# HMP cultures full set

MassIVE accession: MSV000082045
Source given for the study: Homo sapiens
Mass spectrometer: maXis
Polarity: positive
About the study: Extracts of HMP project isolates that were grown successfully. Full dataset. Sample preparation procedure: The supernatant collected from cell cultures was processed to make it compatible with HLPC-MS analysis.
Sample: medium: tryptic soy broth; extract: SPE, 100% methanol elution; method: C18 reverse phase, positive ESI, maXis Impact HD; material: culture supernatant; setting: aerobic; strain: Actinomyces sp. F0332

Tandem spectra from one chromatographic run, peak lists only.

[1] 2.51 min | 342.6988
MZ | int
86.0883 | 94
102.0470 | 9
133.0554 | 27
185.1607 | 18
211.1438 | 8
213.0836 | 50
213.1553 | 8
214.0887 | 7
214.1488 | 11
215.1364 | 54
229.1521 | 18
230.1107 | 56
243.1311 | 100
244.1355 | 11

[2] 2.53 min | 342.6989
MZ | int
86.0884 | 100
102.0483 | 11
133.0550 | 17
183.1446 | 12
185.1600 | 28
211.1414 | 17
213.0853 | 39
213.1562 | 16
214.1452 | 8
215.1338 | 31
229.1514 | 18
230.1089 | 20
243.1323 | 71
244.1309 | 9

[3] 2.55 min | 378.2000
MZ | int
86.0884 | 100
87.0458 | 12
115.0788 | 15
120.0724 | 16
157.0553 | 29
167.0764 | 27
175.0684 | 18
203.0634 | 32
212.0999 | 85
213.1026 | 12
229.1529 | 74
244.1265 | 13
309.1438 | 15
316.1469 | 16

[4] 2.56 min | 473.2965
MZ | int
86.0882 | 82
87.0927 | 6
102.0473 | 8
118.0796 | 4
197.1274 | 3
215.1362 | 36
231.1671 | 72
232.1699 | 6
243.1307 | 100
244.1328 | 8
356.2155 | 21
357.2191 | 4
360.2096 | 4
473.2970 | 6

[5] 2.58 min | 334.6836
MZ | int
86.0878 | 58
120.0757 | 11
156.0960 | 13
183.1499 | 7
184.1024 | 16
195.0677 | 7
201.1201 | 100
202.1246 | 7
203.1216 | 8
212.0995 | 41
213.1055 | 8
229.1153 | 7
229.1532 | 49
230.1527 | 13

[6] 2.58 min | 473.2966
MZ | int
86.0881 | 84
102.0477 | 9
116.0637 | 5
118.0792 | 5
170.1121 | 5
215.1363 | 35
216.1449 | 5
229.1501 | 8
231.1675 | 50
232.1709 | 12
243.1316 | 100
244.1339 | 12
356.2165 | 20
360.2046 | 5

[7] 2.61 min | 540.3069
MZ | int
86.0879 | 23
126.0508 | 8
155.1157 | 11
167.1117 | 9
183.1461 | 18
200.1351 | 69
211.1435 | 8
215.1374 | 100
216.1379 | 20
228.1310 | 20
229.1459 | 9
308.1962 | 10
417.7426 | 13
418.2382 | 8

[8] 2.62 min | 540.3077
MZ | int
86.0877 | 18
155.1148 | 14
183.1456 | 9
200.1378 | 53
201.1207 | 21
211.1417 | 13
215.1359 | 100
216.1390 | 11
228.1283 | 16
229.1494 | 13
308.1964 | 9
310.6765 | 10
417.7385 | 21
418.2337 | 13

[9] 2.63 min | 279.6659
MZ | int
86.0881 | 18
98.0537 | 13
100.0688 | 20
120.0725 | 100
121.0772 | 14
135.1029 | 28
166.0811 | 18
171.1431 | 38
183.1258 | 21
199.1398 | 35
201.1218 | 14
229.1164 | 15
263.1341 | 22
266.1895 | 16

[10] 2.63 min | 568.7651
MZ | int
86.0852 | 13
102.0489 | 9
127.0788 | 17
141.0973 | 12
155.0784 | 14
186.1203 | 57
197.1232 | 13
201.1204 | 19
214.1155 | 22
230.1112 | 100
284.1205 | 23
397.2088 | 12
413.2191 | 45
413.7229 | 21

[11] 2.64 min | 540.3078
MZ | int
86.0873 | 20
155.1122 | 13
171.1101 | 11
200.1380 | 41
201.1236 | 10
211.1445 | 9
215.1360 | 100
216.1411 | 9
228.1321 | 16
229.1183 | 8
308.1926 | 15
346.1945 | 8
417.7351 | 13
418.2444 | 13

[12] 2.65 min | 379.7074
MZ | int
84.0354 | 32
102.0480 | 49
118.0791 | 98
119.0809 | 21
120.0712 | 37
143.1138 | 37
171.1075 | 59
217.1275 | 100
218.1354 | 22
227.0981 | 73
229.1123 | 61
245.1265 | 47
268.1619 | 44
344.1838 | 61

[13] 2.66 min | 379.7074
MZ | int
84.0342 | 23
86.0901 | 21
102.0486 | 41
118.0789 | 89
120.0746 | 44
143.1102 | 56
171.1089 | 34
199.1055 | 35
217.1305 | 90
227.0989 | 48
245.1281 | 84
268.1647 | 59
326.1692 | 24
344.1814 | 100

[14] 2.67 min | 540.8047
MZ | int
126.0473 | 26
148.0534 | 16
211.1379 | 14
215.1366 | 100
229.1512 | 16
243.1338 | 15
270.1442 | 24
294.1881 | 30
330.1124 | 19
337.1173 | 16
411.2750 | 16
413.1709 | 14
417.7265 | 15
433.2177 | 15

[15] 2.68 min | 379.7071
MZ | int
102.0454 | 27
118.0804 | 100
141.0979 | 19
169.0954 | 28
181.0987 | 17
183.1090 | 37
217.1292 | 44
227.1015 | 21
229.1158 | 22
245.1282 | 37
316.1433 | 17
341.1402 | 16
344.1811 | 32
378.1934 | 17

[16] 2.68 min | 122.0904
MZ | int
79.0455 | 13
101.0042 | 5
103.0458 | 8
105.0623 | 100
105.0948 | 7
106.0668 | 4
106.9225 | 3
122.0917 | 17

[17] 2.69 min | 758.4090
MZ | int
199.1061 | 20
217.1294 | 57
227.0991 | 26
229.1150 | 19
229.1548 | 31
244.1299 | 32
268.1598 | 17
344.1825 | 76
387.2336 | 16
440.2481 | 66
588.3038 | 84
589.3048 | 22
734.4888 | 17
758.4131 | 100

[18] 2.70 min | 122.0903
MZ | int
78.0261 | 2
79.0460 | 11
103.0497 | 3
105.0631 | 100
106.0663 | 5
122.0920 | 16

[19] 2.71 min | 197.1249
MZ | int
98.0535 | 10
100.0675 | 4
109.1083 | 8
124.1080 | 11
128.0214 | 6
131.9902 | 4
137.0639 | 4
141.1344 | 4
154.0691 | 5
154.9724 | 4
169.1269 | 8
176.9707 | 4
179.1159 | 5
197.1236 | 100

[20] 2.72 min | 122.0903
MZ | int
77.0313 | 2
79.0462 | 8
105.0629 | 100
106.0663 | 7
122.0918 | 14

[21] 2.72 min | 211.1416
MZ | int
86.0890 | 10
98.0548 | 9
109.0555 | 3
125.9792 | 3
138.1215 | 3
154.0671 | 12
163.0749 | 3
164.0986 | 4
183.1574 | 5
188.9803 | 3
191.9230 | 3
198.1251 | 3
200.0905 | 3
211.1417 | 100

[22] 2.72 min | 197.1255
MZ | int
124.1013 | 6
125.1110 | 5
126.0625 | 3
140.9431 | 3
154.0687 | 10
154.9797 | 3
155.0822 | 3
157.0892 | 4
169.1292 | 14
170.1359 | 4
185.0582 | 3
197.1252 | 100

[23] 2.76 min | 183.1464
MZ | int
85.0565 | 8
140.9480 | 3
141.9529 | 3
156.1337 | 100
157.1391 | 10
161.0944 | 3
183.1458 | 46

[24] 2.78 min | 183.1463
MZ | int
85.0557 | 3
141.9555 | 2
156.1343 | 100
157.1373 | 11
159.9633 | 2
161.0953 | 3
183.1463 | 32

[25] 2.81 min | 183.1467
MZ | int
76.9974 | 19
81.0607 | 12
86.0556 | 14
97.9611 | 23
106.9346 | 15
141.9503 | 19
148.9641 | 21
152.0901 | 12
156.1349 | 100
159.9671 | 35
160.0501 | 15
161.0951 | 42
164.9846 | 13
183.1472 | 21

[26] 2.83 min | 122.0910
MZ | int
103.0400 | 2
105.0364 | 4
105.0636 | 100
106.0695 | 12
117.9452 | 2
122.0902 | 35

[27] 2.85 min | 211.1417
MZ | int
84.9477 | 5
86.0890 | 12
95.0738 | 4
98.0550 | 10
107.0791 | 4
114.0869 | 5
123.0817 | 5
138.1232 | 13
144.0468 | 5
178.0322 | 8
183.1503 | 8
184.0106 | 7
193.1237 | 5
211.1420 | 100

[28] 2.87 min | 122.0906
MZ | int
79.0436 | 11
103.0498 | 5
105.0308 | 6
105.0635 | 100
106.0680 | 6
122.0913 | 39

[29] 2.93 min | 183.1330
MZ | int
114.0889 | 5
124.9461 | 4
127.0471 | 5
127.1187 | 4
141.9538 | 4
152.0246 | 4
156.1326 | 15
157.1398 | 4
159.0383 | 4
159.9643 | 8
161.0959 | 3
164.0808 | 4
169.0571 | 9
183.1313 | 100

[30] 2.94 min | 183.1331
MZ | int
90.9385 | 17
99.9413 | 10
113.9806 | 10
122.0530 | 16
140.9613 | 11
141.9529 | 22
142.9575 | 11
148.9943 | 10
156.1353 | 36
161.0478 | 11
168.0603 | 21
178.0636 | 12
180.0100 | 10
183.1316 | 100

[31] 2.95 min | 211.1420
MZ | int
86.0874 | 17
93.0634 | 4
98.0548 | 5
110.0552 | 2
138.1244 | 3
147.0405 | 3
154.0735 | 6
155.1480 | 7
156.0352 | 4
165.0858 | 3
166.1487 | 2
183.1392 | 4
184.1529 | 5
211.1424 | 100

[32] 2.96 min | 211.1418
MZ | int
86.0887 | 19
107.0807 | 6
114.0903 | 3
119.0767 | 6
121.0695 | 4
138.0184 | 5
138.1225 | 4
143.9950 | 7
154.0512 | 7
155.1524 | 3
166.1165 | 6
184.1529 | 7
195.1107 | 4
211.1417 | 100

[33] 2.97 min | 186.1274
MZ | int
75.0166 | 11
79.0140 | 10
84.9530 | 10
86.0885 | 28
118.0683 | 14
127.0897 | 10
142.0628 | 14
143.0366 | 9
145.0957 | 28
157.1174 | 12
158.1391 | 14
163.1114 | 100
164.1144 | 18
181.1198 | 23

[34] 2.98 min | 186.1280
MZ | int
75.0250 | 10
76.9959 | 10
79.0152 | 11
127.0877 | 25
142.0166 | 10
152.0595 | 9
163.1112 | 100
164.1089 | 11
167.0137 | 13
173.0737 | 13
176.0314 | 11
181.1164 | 26
181.1584 | 14
184.0878 | 23

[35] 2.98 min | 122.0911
MZ | int
79.0472 | 11
94.0561 | 3
105.0258 | 4
105.0626 | 100
106.0667 | 7
114.0187 | 5
118.9923 | 3
122.0902 | 34

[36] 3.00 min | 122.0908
MZ | int
79.0474 | 13
101.0271 | 5
102.0391 | 3
102.9596 | 4
103.0470 | 6
105.0640 | 100
105.0854 | 2
106.0663 | 4
107.0697 | 4

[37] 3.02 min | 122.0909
MZ | int
79.0478 | 15
105.0633 | 100
122.0913 | 22

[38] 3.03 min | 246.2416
MZ | int
88.0646 | 2
102.0840 | 6
106.0800 | 2
120.0201 | 3
120.0744 | 7
124.0538 | 3
149.0192 | 3
154.0584 | 2
169.0948 | 2
169.9868 | 2
172.1020 | 3
185.0358 | 3
234.1001 | 3
246.2396 | 100

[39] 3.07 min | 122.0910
MZ | int
80.0497 | 2
103.0558 | 2
105.0637 | 100
106.0668 | 12
122.0905 | 20

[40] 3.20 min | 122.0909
MZ | int
79.0462 | 11
105.0170 | 4
105.0632 | 100
106.0667 | 14
122.0909 | 8

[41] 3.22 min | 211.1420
MZ | int
86.0888 | 11
98.0521 | 4
114.0855 | 2
130.9955 | 3
138.1243 | 3
155.1428 | 2
166.1182 | 3
169.0790 | 2
183.1435 | 12
186.9758 | 5
211.1422 | 100

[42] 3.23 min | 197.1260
MZ | int
84.9533 | 5
85.0460 | 5
98.0540 | 5
100.0733 | 7
119.0511 | 5
124.1108 | 11
154.0722 | 11
154.9766 | 7
160.0282 | 7
169.1303 | 7
170.1274 | 7
175.0363 | 5
195.0998 | 7
197.1271 | 100

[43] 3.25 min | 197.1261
MZ | int
80.0486 | 6
90.9425 | 3
98.0528 | 3
111.0337 | 4
138.9423 | 3
154.0653 | 3
169.1329 | 17
173.0068 | 4
173.0747 | 5
180.9502 | 3
197.1252 | 100

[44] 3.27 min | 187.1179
MZ | int
98.0553 | 12
142.0477 | 8
142.1454 | 9
149.0077 | 11
149.0536 | 12
150.9802 | 12
152.0615 | 8
158.9996 | 8
161.0684 | 7
163.1127 | 20
165.0665 | 23
170.0723 | 8
174.0769 | 9
187.1173 | 100

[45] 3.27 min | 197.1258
MZ | int
83.0342 | 3
95.0791 | 7
98.0491 | 19
100.0674 | 8
115.9512 | 5
124.1065 | 9
133.9252 | 4
136.9513 | 6
138.1092 | 4
154.0672 | 4
155.0758 | 4
169.1236 | 5
175.9604 | 5
197.1254 | 100

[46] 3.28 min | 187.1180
MZ | int
103.8856 | 12
141.0278 | 11
143.0610 | 19
143.9902 | 18
145.1121 | 15
150.9582 | 11
151.0095 | 12
163.1134 | 32
164.1165 | 15
169.9833 | 13
177.0382 | 14
181.9498 | 13
184.0862 | 27
187.1198 | 100

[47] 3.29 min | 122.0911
MZ | int
79.0472 | 8
105.0629 | 100
106.0686 | 10
113.9540 | 2
122.0916 | 26

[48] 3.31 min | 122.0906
MZ | int
79.0459 | 3
79.0578 | 3
88.0159 | 4
95.0476 | 3
103.0484 | 11
105.0632 | 100
105.1048 | 4
106.0690 | 6
111.0326 | 5
117.9484 | 2
122.0883 | 14

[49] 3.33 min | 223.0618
MZ | int
125.9597 | 7
129.9357 | 11
141.9601 | 7
164.0913 | 10
164.9812 | 9
169.0363 | 10
179.9990 | 11
181.0842 | 8
181.1166 | 8
189.0185 | 11
207.0279 | 16
209.0125 | 20
210.0088 | 29
223.0609 | 100

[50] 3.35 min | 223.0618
MZ | int
102.9617 | 30
114.9178 | 24
114.9983 | 26
132.9554 | 21
141.9709 | 19
148.0776 | 23
149.0404 | 19
153.9587 | 29
191.9903 | 30
192.9871 | 19
205.0595 | 38
207.0282 | 34
209.0060 | 24
223.0624 | 100

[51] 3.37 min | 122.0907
MZ | int
79.0442 | 6
81.0247 | 4
103.1346 | 3
104.0511 | 3
105.0634 | 100
106.0666 | 10
122.0905 | 16

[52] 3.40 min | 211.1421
MZ | int
86.0892 | 17
98.0478 | 5
106.0295 | 6
114.0915 | 5
138.1353 | 5
150.1241 | 6
154.0697 | 26
155.1517 | 7
166.1223 | 6
180.9989 | 4
194.1134 | 4
195.0074 | 5
195.0770 | 7
211.1427 | 100

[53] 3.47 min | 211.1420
MZ | int
81.0624 | 4
84.9533 | 9
86.0886 | 18
87.0896 | 4
98.0513 | 4
139.1219 | 4
150.9974 | 6
154.0664 | 5
162.9723 | 6
167.9498 | 4
169.9818 | 5
194.1154 | 5
199.0360 | 7
211.1428 | 100

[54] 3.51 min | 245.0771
MZ | int
86.0892 | 12
120.0733 | 13
122.0353 | 15
124.0814 | 14
138.9917 | 12
157.0078 | 13
166.1158 | 11
188.9155 | 13
202.1783 | 15
203.9824 | 17
215.0458 | 13
220.0545 | 13
241.0040 | 11
245.0779 | 100

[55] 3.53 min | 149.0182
MZ | int
121.0196 | 18
122.9567 | 4
127.0308 | 6
149.0179 | 100

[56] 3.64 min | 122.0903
MZ | int
79.0470 | 6
103.0499 | 12
105.0640 | 100
106.0702 | 4
122.0899 | 20

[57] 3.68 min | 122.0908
MZ | int
79.0434 | 4
105.0371 | 3
105.0631 | 100
106.0675 | 13
108.0054 | 4
122.0890 | 15

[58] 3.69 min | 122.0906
MZ | int
95.0372 | 3
103.0486 | 3
105.0419 | 2
105.0636 | 100
106.0665 | 16
122.0904 | 24

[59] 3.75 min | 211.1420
MZ | int
81.0265 | 2
86.0884 | 10
98.0521 | 5
114.0856 | 13
138.1251 | 2
139.0433 | 3
146.9940 | 3
154.0697 | 5
155.0706 | 2
155.1492 | 8
166.1160 | 3
167.1521 | 5
183.1518 | 3
211.1409 | 100

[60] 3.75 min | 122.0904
MZ | int
79.0437 | 4
105.0340 | 2
105.0631 | 100
106.0677 | 16
113.9553 | 3
122.0900 | 17
